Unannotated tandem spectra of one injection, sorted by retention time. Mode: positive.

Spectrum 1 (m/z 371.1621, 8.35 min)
strong (>30%): 283.264
medium (5-30%): 284.266 309.278 310.310 371.163 106.088
weak (<5%): 121.100

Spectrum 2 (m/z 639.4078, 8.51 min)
strong (>30%): 639.407

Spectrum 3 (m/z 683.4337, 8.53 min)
strong (>30%): 683.434
weak (<5%): 605.421

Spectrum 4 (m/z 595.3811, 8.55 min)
strong (>30%): 595.380
weak (<5%): 509.277

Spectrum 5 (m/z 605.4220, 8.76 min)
strong (>30%): 605.424

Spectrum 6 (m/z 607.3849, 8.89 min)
strong (>30%): 607.385 605.423
medium (5-30%): 177.111

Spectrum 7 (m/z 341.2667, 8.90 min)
strong (>30%): 341.267
medium (5-30%): 283.263 106.087
weak (<5%): 326.300

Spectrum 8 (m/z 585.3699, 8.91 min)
strong (>30%): 585.373
medium (5-30%): 421.235
weak (<5%): 133.086 377.217

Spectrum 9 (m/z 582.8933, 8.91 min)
strong (>30%): 133.087 333.190 289.163

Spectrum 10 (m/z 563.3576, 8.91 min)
strong (>30%): 563.358
medium (5-30%): 561.397 133.087
weak (<5%): 333.186 166.089 144.078 289.162 222.146 188.101 377.220

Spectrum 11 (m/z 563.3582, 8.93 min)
strong (>30%): 563.357
medium (5-30%): 561.398
weak (<5%): 377.220 289.164 177.115 421.232 133.088 333.188 144.076

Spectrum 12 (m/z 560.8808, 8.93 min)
strong (>30%): 144.077 333.190 221.138 177.113 188.103 413.289 166.089 133.089

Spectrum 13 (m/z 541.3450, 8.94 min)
strong (>30%): 541.345
medium (5-30%): 215.128
weak (<5%): 283.266 377.214 177.114 539.347 188.105 166.092 144.077 133.089 284.262 463.253 331.178 538.850

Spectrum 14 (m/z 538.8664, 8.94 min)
strong (>30%): 144.076 177.113 133.086 377.213 283.260 333.187 289.160 166.089 221.132 265.163
medium (5-30%): 419.226 315.293 481.271 102.068

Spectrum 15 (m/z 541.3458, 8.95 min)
strong (>30%): 541.345
medium (5-30%): 215.129 283.261
weak (<5%): 144.076 177.114 538.328 333.190 377.214 133.088 284.269 538.835 269.244 166.087 539.342

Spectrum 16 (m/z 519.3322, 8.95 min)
strong (>30%): 519.332
medium (5-30%): 517.370
weak (<5%): 333.186 289.161 516.831 166.091 516.325 421.241 177.112 133.087 144.075 481.251 377.211 399.268

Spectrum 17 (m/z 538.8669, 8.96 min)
strong (>30%): 133.085 283.262 177.114 333.188 215.129 289.165 377.219 144.078
medium (5-30%): 166.090 516.325

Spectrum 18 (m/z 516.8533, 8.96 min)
strong (>30%): 333.191 133.087 144.076 377.212 177.114
medium (5-30%): 166.087 233.073 183.212 375.197 443.290 311.290 217.104 289.161 385.182

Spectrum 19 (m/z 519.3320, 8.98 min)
strong (>30%): 519.331
medium (5-30%): 517.369 333.188
weak (<5%): 133.087 144.078 177.114 516.333 221.136 516.828 166.091 240.107 289.163 415.146 443.285

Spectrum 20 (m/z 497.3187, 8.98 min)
strong (>30%): 497.319
medium (5-30%): 133.088
weak (<5%): 177.110 289.164 494.820 221.138 144.077 494.311 333.190 421.238 166.093

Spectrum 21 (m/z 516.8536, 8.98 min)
strong (>30%): 144.078 133.087 177.112 166.091 333.190 377.215 289.163 311.295 305.151
medium (5-30%): 188.102

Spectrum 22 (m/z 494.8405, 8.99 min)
strong (>30%): 144.076 133.086 377.212 333.189 177.113 289.161 221.138 481.257 421.243
medium (5-30%): 375.197 487.316 331.180 472.790 305.156

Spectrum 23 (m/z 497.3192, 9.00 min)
strong (>30%): 497.318
medium (5-30%): 177.113
weak (<5%): 144.079 133.086 333.190 377.213 494.310 495.813 221.139 494.817 199.096 375.201 481.258 289.164

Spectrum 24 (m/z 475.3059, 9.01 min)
strong (>30%): 475.306
medium (5-30%): 473.341 333.192
weak (<5%): 472.799 473.292 377.216 177.113 472.293 133.088 399.278 144.077 311.294 331.176

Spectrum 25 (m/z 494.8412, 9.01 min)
strong (>30%): 133.086 377.214 333.190 166.089 144.078 289.159 177.112 481.255 178.114 188.105 375.196 199.097 472.302 221.132

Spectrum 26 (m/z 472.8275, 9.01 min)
strong (>30%): 177.112 133.088 377.217 333.186 144.079 289.164
medium (5-30%): 334.195 378.224 437.235 421.237 450.283 233.070 188.105 463.251

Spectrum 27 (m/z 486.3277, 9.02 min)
strong (>30%): 427.207 311.294 177.112 333.186 382.370 430.387

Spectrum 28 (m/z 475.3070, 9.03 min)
strong (>30%): 475.307
medium (5-30%): 473.342 133.087
weak (<5%): 333.186 472.296 472.794 166.094 144.079 377.215 289.164 311.291

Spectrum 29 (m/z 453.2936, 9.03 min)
strong (>30%): 453.292
medium (5-30%): 333.191
weak (<5%): 377.212 375.195 437.237 450.784 134.090 144.077

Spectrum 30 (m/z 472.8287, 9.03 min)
strong (>30%): 377.212 177.115 333.188 133.085 144.079 421.232 166.089 289.163 233.067 419.222

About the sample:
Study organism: Homo sapiens
Acquired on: maXis
Material: child mattress dust
Health: no asthma
Title: Mattress Dust
Accession: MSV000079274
